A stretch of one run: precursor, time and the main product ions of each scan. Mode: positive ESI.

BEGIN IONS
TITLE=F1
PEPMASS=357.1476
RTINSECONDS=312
357.1482 100
97.0658 18
314.1861 13
219.0996 10
314.3012 8
228.9977 8
121.0976 6
163.0735 6
332.2015 6
186.0254 6
281.1994 6
355.2740 5
307.2609 5
295.1808 4
346.7960 4
END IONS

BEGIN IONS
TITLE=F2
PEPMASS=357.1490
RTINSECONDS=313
357.1452 100
314.1890 17
84.0795 17
333.2024 15
183.0994 14
278.9261 12
119.0844 11
315.1552 10
283.1754 10
227.1444 9
312.1537 9
313.1855 9
151.1093 8
339.0299 8
295.0146 8
317.8241 8
324.2426 8
91.0517 7
246.1554 7
286.0393 6
340.2815 6
332.1974 6
END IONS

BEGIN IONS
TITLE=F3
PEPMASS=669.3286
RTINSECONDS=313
357.1449 100
358.1508 18
667.3010 13
481.8077 8
437.1933 8
299.2530 8
342.1719 7
323.1469 7
331.9478 7
81.0271 7
340.2811 7
305.1913 6
164.1038 6
152.0806 6
208.1080 6
321.1422 6
363.2449 6
319.6845 5
581.3509 5
650.2063 5
121.0608 5
337.1465 5
369.2223 5
182.0102 4
393.1526 4
477.3298 4
298.1707 4
334.0151 4
END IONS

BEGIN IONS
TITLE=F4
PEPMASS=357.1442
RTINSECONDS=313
357.1440 100
315.1777 21
355.2522 17
175.1485 11
333.1884 11
307.1148 10
201.1228 6
280.9992 5
340.2779 5
332.1964 4
END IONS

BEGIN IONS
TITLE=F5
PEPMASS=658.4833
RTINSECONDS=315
117.0887 100
175.1298 44
349.2543 19
655.3327 15
233.1802 13
118.0926 12
291.2091 11
425.3112 10
343.1318 10
658.4861 9
173.0770 9
357.1470 9
398.3548 9
251.1800 7
330.2339 7
361.0699 7
100.0773 7
115.0486 6
156.0737 6
115.0711 6
495.2694 6
459.0676 6
184.1229 6
600.3180 6
161.0764 5
209.8560 5
348.1683 5
466.3615 5
END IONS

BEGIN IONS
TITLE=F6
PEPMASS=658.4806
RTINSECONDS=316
175.1322 100
117.0898 92
357.1433 23
233.1713 23
343.1296 23
349.1853 19
621.7224 13
298.2292 9
347.1557 9
425.3068 9
637.1297 9
359.1466 9
176.1317 8
258.9814 8
407.2920 8
615.0323 8
636.2808 8
616.1039 7
630.1262 7
115.0769 7
121.1005 7
196.0523 7
265.1618 7
272.2544 7
335.1637 7
595.3107 7
519.7253 7
656.5114 7
END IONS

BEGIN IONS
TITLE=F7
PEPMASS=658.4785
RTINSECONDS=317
117.0904 100
175.1315 99
233.1731 49
291.2170 22
309.2284 11
658.4804 11
573.2418 9
292.2213 8
349.2593 8
336.1748 8
397.3133 8
407.3040 8
176.1340 8
115.0743 7
486.5770 7
580.2402 7
85.0663 7
358.1812 7
525.2931 7
251.1850 7
349.0883 7
166.0646 6
274.9671 6
323.2166 6
375.2025 6
163.0731 6
655.3457 6
139.0660 6
END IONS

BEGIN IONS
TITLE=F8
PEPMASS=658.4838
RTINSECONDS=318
117.0903 100
175.1318 48
233.1716 35
115.0708 19
99.0818 18
291.2084 16
465.3440 16
118.0907 15
228.1414 12
655.3261 12
269.2168 11
309.2198 11
654.6201 11
234.1825 11
335.1534 10
656.3259 10
87.0418 10
81.0701 9
165.0560 9
331.1825 8
333.2021 8
473.1750 8
176.1351 8
349.2532 8
87.0784 8
350.1898 8
408.3082 8
227.0767 7
END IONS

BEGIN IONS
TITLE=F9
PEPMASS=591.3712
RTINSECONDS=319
591.3715 100
169.0986 16
165.0333 13
589.3661 13
543.3318 13
191.0135 12
118.0828 10
172.1086 9
443.2119 9
485.2836 9
487.3076 9
330.1638 9
133.0844 9
321.3224 9
221.0428 8
544.4175 8
158.0875 8
317.9889 8
545.3986 8
89.0584 7
232.1729 7
275.1622 7
573.1960 7
589.4644 7
231.1736 7
255.1667 7
393.2212 6
519.2869 6
END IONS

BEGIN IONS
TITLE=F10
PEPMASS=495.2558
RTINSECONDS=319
495.2599 100
375.2093 40
415.2296 40
438.2296 33
437.2104 31
377.1866 29
175.1519 28
326.2627 28
377.2865 23
133.0963 23
125.0935 21
295.1901 21
325.2722 20
123.1183 18
317.1538 18
131.0823 16
297.2318 16
355.2299 16
155.0123 15
119.0790 14
153.1261 14
436.2353 14
235.1697 14
134.1048 13
146.9761 13
435.2495 13
493.2569 13
83.0852 13
END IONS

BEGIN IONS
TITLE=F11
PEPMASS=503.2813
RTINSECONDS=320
503.2833 100
187.1491 14
345.2300 13
247.1655 10
501.3415 8
203.0862 8
268.0381 8
405.1541 7
311.2542 7
185.0248 7
477.0954 7
485.7011 7
422.3045 6
175.1477 6
233.1208 6
433.1996 6
457.2803 6
117.0925 6
367.2052 6
483.1854 6
307.1911 6
371.2635 6
102.0911 5
110.0672 5
213.1283 5
481.2759 5
183.0897 5
457.3289 5
END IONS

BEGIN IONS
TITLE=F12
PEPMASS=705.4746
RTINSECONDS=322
357.2791 100
358.2816 36
355.2607 32
215.1724 15
357.1358 13
375.2820 13
229.1690 13
371.1645 13
549.7975 12
319.2340 12
553.2553 11
373.2508 11
231.1759 11
369.1398 11
309.2624 11
137.0976 10
702.4705 10
162.1363 10
374.1255 10
113.9438 9
135.0759 9
175.1473 9
239.1447 9
312.2369 9
702.3748 9
96.0493 8
109.0978 8
184.0734 8
END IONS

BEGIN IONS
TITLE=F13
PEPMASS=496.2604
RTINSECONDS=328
175.1482 100
437.2134 80
325.2747 50
377.1898 46
176.1490 45
119.0866 38
147.1158 28
163.1492 23
494.3922 23
375.2131 22
493.1859 20
203.1299 20
79.9550 19
496.2567 19
133.0936 18
134.1048 18
313.2101 18
438.2165 18
219.1420 17
378.1696 16
435.2040 16
173.1360 15
494.3564 15
137.0975 15
403.1324 15
435.2744 15
120.0844 14
197.1306 14
END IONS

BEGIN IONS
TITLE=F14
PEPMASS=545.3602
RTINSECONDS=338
545.3665 100
199.1694 15
503.3228 8
433.2019 8
223.9844 7
433.2797 5
175.1467 5
337.1030 5
293.1126 5
424.3188 4
491.4009 4
241.0040 4
107.0681 4
307.1862 4
469.1243 3
297.1237 3
305.2124 3
507.4339 3
481.1432 3
543.3907 3
END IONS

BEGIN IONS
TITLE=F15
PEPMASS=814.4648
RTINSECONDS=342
488.2687 100
445.2329 45
811.3664 36
737.5068 29
489.2654 26
751.3456 25
812.3777 19
808.9533 18
490.2798 15
568.2847 14
371.1497 13
691.3183 13
670.3983 13
812.4985 13
329.1761 13
419.2215 13
191.0990 12
113.0582 12
773.2694 11
811.5667 11
383.1443 10
398.2425 10
130.0924 10
171.1151 10
173.1128 10
235.1627 10
471.1776 10
737.4525 10
END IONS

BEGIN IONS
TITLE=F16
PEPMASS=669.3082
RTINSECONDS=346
669.3146 100
227.1785 27
609.2950 21
667.3370 17
610.2989 11
607.3163 9
549.2655 7
489.2509 6
245.1912 5
146.0972 5
550.2656 5
665.4443 5
429.2259 4
161.1332 4
362.1864 4
287.1979 4
427.2409 4
547.2999 4
666.4631 3
237.0912 3
338.8396 3
354.9372 3
369.2058 3
228.1820 3
647.3303 3
143.0818 3
162.1382 3
458.7823 3
END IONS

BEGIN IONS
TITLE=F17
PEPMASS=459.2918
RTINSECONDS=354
459.2952 100
421.8155 11
401.2787 8
143.0839 7
433.2083 7
259.0022 6
331.2171 6
188.0993 6
175.1526 5
131.0863 5
235.1980 5
289.2195 5
305.0958 5
95.0846 5
149.1261 5
165.0905 5
216.0926 5
160.1195 5
190.1618 5
310.2745 5
107.0856 4
96.0424 4
240.9703 4
457.2845 4
302.0526 4
357.3020 4
205.1561 4
426.3182 4
END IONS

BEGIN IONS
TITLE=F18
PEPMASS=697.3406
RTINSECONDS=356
697.3463 100
695.3710 55
637.3270 51
133.1022 26
517.2827 26
605.4317 23
635.3218 22
577.3074 20
600.4590 19
386.0725 15
385.1792 14
219.1334 14
437.2057 13
522.5291 13
575.2982 13
516.3031 13
676.2645 12
694.3636 12
101.0601 12
266.2923 12
177.1073 12
397.2269 12
97.0646 11
578.3028 11
638.3280 11
337.2202 11
523.5186 11
637.4539 11
END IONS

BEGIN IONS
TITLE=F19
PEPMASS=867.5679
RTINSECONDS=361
867.5609 100
865.4237 30
796.5481 17
795.5649 15
385.1797 14
702.6501 13
432.2550 12
748.4066 11
717.1246 11
179.1054 10
863.6013 10
343.9041 9
671.9980 9
173.0802 9
533.2897 9
348.2086 9
427.7987 9
683.4152 8
865.6260 8
187.1353 8
626.3599 8
148.0356 8
199.1448 8
697.4717 8
247.1450 7
509.2419 7
777.5573 7
286.0975 7
END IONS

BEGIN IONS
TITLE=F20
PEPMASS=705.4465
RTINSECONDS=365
89.0587 100
133.0845 78
464.2829 45
703.9407 31
243.1477 24
146.0939 24
177.1108 24
247.2055 23
703.4361 22
147.0745 21
102.0664 21
407.2050 19
175.1040 18
90.0618 17
87.0413 17
705.4451 16
627.3410 15
234.1479 15
85.0989 14
388.2631 14
131.0681 14
121.0617 13
397.7751 13
188.1007 13
465.2892 13
486.2745 13
309.1994 13
124.0798 12
END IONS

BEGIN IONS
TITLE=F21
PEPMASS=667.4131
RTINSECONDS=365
133.0854 100
89.0581 99
667.4081 89
177.1113 64
451.2299 50
665.7595 48
407.2032 48
85.0997 43
166.0879 42
144.0755 38
464.2774 36
247.2042 35
221.1328 33
210.1158 26
102.0680 22
117.0932 22
353.2245 22
294.8316 20
569.3107 19
196.1045 18
291.2288 18
551.3176 18
660.7445 18
131.0672 17
452.2362 17
665.4284 17
167.0935 16
406.2410 16
END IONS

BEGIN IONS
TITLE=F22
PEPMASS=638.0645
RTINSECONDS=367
89.0582 100
638.0580 95
133.0841 93
636.4041 70
636.0734 62
177.1114 56
221.1378 40
199.1236 29
291.2300 29
87.0433 25
127.1457 24
144.0751 24
210.1167 23
630.3952 23
155.0981 23
630.7308 22
121.0645 22
188.1017 21
407.2022 20
451.2260 20
632.3857 20
85.0999 20
232.1276 19
631.0646 19
131.0677 18
117.0892 17
333.2165 16
355.2287 15
END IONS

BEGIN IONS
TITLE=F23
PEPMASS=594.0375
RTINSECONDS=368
89.0590 100
133.0847 96
177.1110 69
291.2306 43
85.0996 43
594.0325 42
221.1351 37
87.0428 33
121.0644 32
592.0479 30
247.2038 27
102.0659 27
127.1459 26
144.0769 25
131.0699 24
188.1030 24
124.0791 24
451.2281 24
232.1288 23
166.0883 22
243.1525 21
333.2171 19
588.0263 18
165.0904 18
199.1228 17
311.2005 17
155.0972 17
495.2510 16
END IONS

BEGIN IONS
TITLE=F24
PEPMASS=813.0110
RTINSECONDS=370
813.0127 100
811.0358 42
133.0848 41
810.5338 40
89.0581 23
177.1106 18
247.2047 18
291.2296 13
407.2053 10
221.1370 8
121.0629 8
451.2360 8
87.0431 8
772.4371 7
124.0786 6
802.5313 6
85.0990 5
146.0945 5
802.0239 5
144.0770 5
495.2529 5
117.0937 5
804.5013 4
265.1654 4
147.0794 4
292.2321 4
199.1252 4
335.2521 4
END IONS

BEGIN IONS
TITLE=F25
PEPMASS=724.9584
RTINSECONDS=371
724.9606 100
133.0850 57
89.0584 51
722.4840 44
722.9838 36
291.2291 29
177.1105 28
221.1367 23
247.2058 23
716.9494 12
265.1614 12
144.0750 11
165.0895 11
102.0664 10
121.0627 10
131.0656 10
85.1000 9
287.1443 9
407.2053 9
87.0407 9
716.4524 8
451.2274 8
243.1514 8
175.0996 8
80.0548 7
713.9702 7
363.1781 6
199.1266 6
END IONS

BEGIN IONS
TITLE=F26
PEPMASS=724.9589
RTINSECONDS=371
724.9594 100
722.4839 43
133.0842 37
89.0585 26
722.9832 24
177.1102 17
221.1376 15
247.2049 15
291.2306 11
716.9463 7
121.0637 7
716.4418 7
713.9702 6
199.1243 6
87.0436 6
714.4722 6
85.0997 5
265.1643 5
165.0899 5
147.0796 4
243.1508 4
451.2267 4
131.0696 4
102.0667 4
292.2349 4
144.0775 4
127.1467 4
117.0895 4
END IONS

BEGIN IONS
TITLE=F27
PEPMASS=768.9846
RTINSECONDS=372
768.9869 100
89.0585 56
133.0843 49
766.5081 43
767.0071 31
247.2042 22
221.1387 19
177.1117 18
291.2292 17
121.0642 13
87.0424 11
495.2590 10
124.0797 10
407.2016 9
451.2414 9
757.9890 9
165.0914 8
760.4689 8
758.4988 8
166.0881 7
265.1603 6
760.9686 6
131.0702 6
175.0954 6
155.0981 6
85.0994 6
147.0811 5
243.1500 5
END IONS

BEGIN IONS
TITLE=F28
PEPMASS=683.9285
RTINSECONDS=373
680.9316 100
681.4359 96
89.0582 45
133.0843 41
681.9344 41
177.1115 36
221.1380 23
291.2315 20
247.2062 13
243.1500 13
672.4156 12
672.9222 12
121.0635 12
495.2533 9
102.0666 9
165.0910 8
199.1230 8
87.0433 8
124.0791 8
407.1992 7
265.1660 7
166.0896 7
146.0939 7
131.0690 6
333.2118 6
117.0892 6
144.0741 5
309.1936 5
END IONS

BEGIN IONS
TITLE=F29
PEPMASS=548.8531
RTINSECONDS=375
89.0583 100
548.8538 72
177.1135 70
133.0849 69
540.3397 51
85.1000 40
291.2332 38
247.2078 32
121.0642 31
540.8386 27
199.1275 23
477.2736 22
451.2343 22
147.0798 21
407.2032 21
127.1456 19
144.0764 19
80.0535 18
166.0908 18
254.1440 17
537.8606 17
165.0909 17
204.0857 16
333.2242 15
355.2270 15
210.1223 13
209.1166 13
276.1524 13
END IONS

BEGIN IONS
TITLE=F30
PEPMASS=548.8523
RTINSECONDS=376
548.8514 100
177.1111 88
133.0833 87
89.0583 78
540.3412 69
291.2328 61
540.8435 52
221.1357 39
85.0996 39
121.0630 34
477.2700 30
247.2044 30
209.1159 25
144.0777 23
199.1253 23
127.1460 22
311.2012 21
538.3674 21
254.1436 20
165.0899 20
333.2117 19
407.2017 19
451.2318 19
335.2583 18
87.0426 18
546.3752 18
155.0993 17
166.0901 17
END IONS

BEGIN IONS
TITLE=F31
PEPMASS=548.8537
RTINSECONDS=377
177.1118 100
133.0836 86
89.0595 85
548.8575 81
247.2033 60
540.3410 58
291.2319 46
540.8499 46
85.0992 42
232.1269 40
546.3809 30
477.2670 30
209.1146 30
546.8635 27
188.1029 26
495.2586 25
121.0665 24
119.0479 24
166.0896 24
477.7686 24
87.0425 23
127.1449 22
491.2945 22
135.0779 20
178.1192 20
199.1230 20
289.2506 20
355.2223 20
END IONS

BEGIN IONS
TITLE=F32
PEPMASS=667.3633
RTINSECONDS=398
667.3693 100
547.3252 27
607.3434 25
665.3903 22
89.0583 18
608.3417 11
664.4666 11
428.2791 9
605.3666 9
487.3087 9
665.4668 7
548.3220 6
367.2661 6
121.1021 6
171.0061 6
425.2655 6
87.0403 5
421.2383 5
488.3018 5
246.1489 5
511.0283 5
606.3845 5
551.1655 5
81.0745 5
166.0873 5
571.3415 5
146.0882 5
430.3619 5
END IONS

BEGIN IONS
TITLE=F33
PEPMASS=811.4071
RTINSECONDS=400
811.4140 100
809.4286 31
751.3901 29
571.3297 10
752.3941 9
691.3613 9
749.4033 8
451.2823 7
511.2982 7
692.3612 7
225.1670 6
629.3625 6
753.3960 5
449.2976 5
809.3490 5
129.0685 5
128.0592 5
199.1569 5
211.1534 5
569.3527 5
689.3921 4
165.0932 4
632.3560 4
688.3738 4
191.1413 4
119.0842 4
808.2740 4
751.4503 4
END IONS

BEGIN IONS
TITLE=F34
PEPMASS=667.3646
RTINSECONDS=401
667.3675 100
607.3455 29
665.3871 25
547.3193 19
608.3452 12
665.4705 9
605.3608 8
487.3046 8
133.0887 7
325.2732 6
609.3448 6
291.2386 6
371.2949 5
488.6605 5
143.0833 5
147.1125 5
427.2755 5
647.0588 5
383.3460 5
545.3537 5
548.3342 5
89.0562 5
614.6758 5
663.4581 5
261.1510 4
485.3175 4
664.4689 4
409.1707 4
END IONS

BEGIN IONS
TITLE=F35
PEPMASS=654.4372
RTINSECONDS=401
412.2831 100
337.2548 36
413.2904 27
430.2939 26
448.3009 26
319.2397 22
651.3216 16
227.1409 15
133.0853 13
185.1354 13
651.3939 11
209.1297 11
197.1340 11
414.2872 10
652.4056 10
89.0582 9
161.1375 9
227.0315 9
199.1442 8
338.2519 8
351.8811 8
431.2902 8
399.9303 8
161.0955 8
591.3334 7
618.4138 7
652.9345 7
578.3631 7
END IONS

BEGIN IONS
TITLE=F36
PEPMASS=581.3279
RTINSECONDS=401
581.3255 100
521.3027 33
579.3477 23
461.2868 22
133.0867 19
522.2990 12
89.0581 12
462.2831 9
401.2748 8
205.1890 8
574.8718 7
459.3068 5
574.3890 5
221.1376 5
342.7561 5
380.3012 5
535.2595 5
124.0771 5
348.1677 5
519.3232 5
210.1184 4
177.1139 4
244.1508 4
297.1744 4
232.1228 4
249.2289 4
323.2298 4
166.0870 4
END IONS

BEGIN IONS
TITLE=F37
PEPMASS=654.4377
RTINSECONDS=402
412.2833 100
430.2903 33
448.3062 22
337.2499 19
413.2888 18
319.2394 13
227.1388 10
651.3344 10
449.3080 10
652.3867 9
431.2987 8
76.0119 7
177.1200 6
414.2858 5
210.1355 5
221.1344 5
213.1590 4
325.2889 4
651.3887 4
209.1296 4
133.0854 4
240.1864 4
201.1609 4
210.1159 3
413.2419 3
163.1097 3
338.2556 3
244.1816 3
END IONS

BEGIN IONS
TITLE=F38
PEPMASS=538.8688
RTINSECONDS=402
133.0854 100
89.0582 76
530.3481 57
177.1142 46
345.2478 27
166.0895 27
538.8690 26
227.2340 24
210.1113 24
144.0766 23
221.1341 23
135.1142 21
475.3137 21
536.8962 21
333.1925 20
530.8488 19
439.2555 19
243.1469 19
531.8085 17
323.2191 16
142.0237 16
301.2230 16
85.1002 15
265.1655 15
537.2398 15
528.8738 14
531.4813 14
497.2809 13
END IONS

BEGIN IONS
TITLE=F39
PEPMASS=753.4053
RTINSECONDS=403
753.4067 100
751.5137 33
751.4238 24
693.3792 15
633.3618 13
694.3888 12
453.2968 11
513.3133 10
573.3369 9
634.3608 9
157.1202 9
175.1513 6
750.5858 5
574.3380 5
571.3665 5
133.0828 5
750.5449 5
367.8744 5
701.4077 5
89.0582 4
392.2609 4
215.1656 4
693.2966 4
509.3303 4
514.3149 4
695.4327 4
312.2773 3
432.2654 3
END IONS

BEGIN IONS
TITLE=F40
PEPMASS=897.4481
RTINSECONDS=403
897.4517 100
895.4719 25
837.4311 15
838.4329 12
895.6017 9
183.1158 8
893.5031 8
598.3420 8
717.3895 7
816.4398 7
537.3193 6
716.4106 6
718.3690 6
225.1685 6
395.2977 5
171.8712 5
777.4101 5
119.0801 5
157.0966 5
778.4077 5
894.4855 5
657.3735 5
159.1142 4
131.0879 4
839.4255 4
835.4387 4
253.1926 4
393.3085 4
END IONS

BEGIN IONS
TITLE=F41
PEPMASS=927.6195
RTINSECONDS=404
927.6243 100
925.4864 14
923.6689 12
924.5106 10
865.4656 6
923.5033 6
924.6721 5
565.3522 5
625.3665 5
89.0587 5
131.0754 4
924.6310 4
133.0835 4
745.4171 3
213.1639 3
263.1482 3
655.3401 3
572.3438 3
503.3507 3
526.2808 3
591.5626 3
175.1431 2
341.3069 2
505.2988 2
683.3936 2
685.3441 2
684.4152 2
805.4318 2
END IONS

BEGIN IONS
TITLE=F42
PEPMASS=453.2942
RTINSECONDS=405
453.2929 100
89.0575 24
177.1104 20
133.0849 13
351.1997 10
188.1046 10
199.1218 8
450.4132 8
144.0745 7
166.0910 7
155.0973 7
232.1262 6
221.1372 6
351.7107 6
442.2923 5
85.1000 5
299.1725 4
333.1939 4
135.0999 4
186.1236 4
451.4029 4
227.2370 3
241.1748 3
439.4330 3
329.1863 3
276.1620 3
255.2646 3
451.2343 3
END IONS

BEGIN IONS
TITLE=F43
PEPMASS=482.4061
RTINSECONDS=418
465.3764 100
482.4051 42
89.0584 34
283.1785 31
466.3803 26
133.0858 16
177.1126 14
271.2626 11
85.0983 11
284.1769 8
162.0220 7
265.1667 7
195.1257 6
223.0573 6
315.2956 6
421.3525 6
479.3216 5
117.0874 5
271.3031 5
99.1156 5
113.1308 5
155.1036 5
134.0861 5
285.9143 5
98.1031 5
125.1329 4
178.1179 4
312.1935 4
END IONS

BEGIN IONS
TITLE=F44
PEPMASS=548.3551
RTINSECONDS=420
548.3564 100
537.3672 14
133.0861 14
546.3723 14
89.0579 11
545.8721 9
144.0752 9
538.3726 9
177.1102 8
537.8687 7
117.0892 6
440.2526 6
545.3766 5
221.1346 4
517.5278 3
537.4335 3
205.1448 3
421.2315 3
457.3138 3
134.0907 3
155.1049 3
471.3514 3
124.1197 3
349.2582 3
427.2923 3
100.0474 3
116.0753 3
276.1507 3
END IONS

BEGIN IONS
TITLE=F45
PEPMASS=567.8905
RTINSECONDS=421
567.8913 100
133.0844 53
559.3787 47
89.0580 37
177.1121 35
149.1317 30
186.1211 30
306.2618 30
265.2565 29
144.0741 28
156.9596 23
173.0862 23
232.1310 23
284.2852 23
130.1205 22
147.0673 22
560.3685 22
155.0930 22
209.0989 21
234.0752 21
377.2299 21
283.1558 20
161.0667 20
461.2665 20
461.7652 20
80.0544 19
83.0827 19
107.0667 18
END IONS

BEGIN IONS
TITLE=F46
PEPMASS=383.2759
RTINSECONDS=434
383.2714 100
381.2256 10
378.1729 6
223.0979 6
END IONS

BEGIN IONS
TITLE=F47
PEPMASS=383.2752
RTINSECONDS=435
383.2750 100
121.1010 7
238.0296 5
225.1416 5
256.1634 5
321.1912 5
345.2743 5
181.1223 5
367.3342 5
338.3221 4
END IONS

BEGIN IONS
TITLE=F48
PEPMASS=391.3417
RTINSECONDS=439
89.0583 100
195.1213 76
391.3377 69
133.0841 24
85.0992 18
151.0966 14
177.1168 10
113.1316 8
343.2695 8
347.3153 8
350.7679 8
197.1349 7
155.1849 7
259.1529 7
107.0663 7
86.1033 7
237.1818 6
241.2419 6
314.2307 6
161.1257 6
196.1259 6
387.2912 6
389.2454 5
134.0867 5
285.2723 5
END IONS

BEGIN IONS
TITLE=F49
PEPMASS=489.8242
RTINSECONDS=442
489.8216 100
133.0866 28
478.3293 20
373.2107 13
243.1522 11
487.3155 11
188.1044 9
478.8271 8
90.0601 8
99.1146 8
210.1089 8
177.1129 7
200.1326 7
199.1193 6
179.1281 6
206.0820 6
114.1329 5
265.1595 5
162.1285 5
457.3184 5
89.0609 5
459.0651 5
134.0894 5
310.7140 5
339.2867 5
184.1021 4
484.8855 4
END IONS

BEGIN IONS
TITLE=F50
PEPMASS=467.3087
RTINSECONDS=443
467.3097 100
89.0588 24
464.4240 12
133.0833 9
465.3299 9
232.1298 8
351.1982 8
351.7007 7
85.0969 6
456.3145 5
177.1119 4
188.1018 4
254.1393 4
116.9965 4
211.2414 4
282.2202 3
465.4221 3
221.1376 3
155.0990 3
463.3658 3
102.0673 3
142.0901 3
134.0862 3
188.0679 3
409.3529 2
155.0094 2
81.0303 2
159.0801 2
END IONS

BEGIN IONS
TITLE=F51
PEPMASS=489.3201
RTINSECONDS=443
489.3264 100
188.0997 16
89.0604 14
487.3640 13
232.1308 12
487.3297 11
373.2204 10
177.1089 9
133.0871 8
419.2341 7
377.2279 6
283.2719 5
370.7253 5
131.0718 5
166.0876 5
479.7852 5
478.3285 5
135.0926 5
210.1171 5
162.0270 4
290.0775 4
113.0546 4
239.1071 4
293.2136 4
373.7118 4
199.0882 4
221.1365 4
166.0739 4
END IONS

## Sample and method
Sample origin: Homo sapiens
Acquired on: maXis
Study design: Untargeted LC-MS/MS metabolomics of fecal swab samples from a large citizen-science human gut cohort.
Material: feces
Clinical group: unhealthy (not otherwise specified)
Extract: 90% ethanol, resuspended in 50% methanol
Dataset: AmericanGut3K dataset
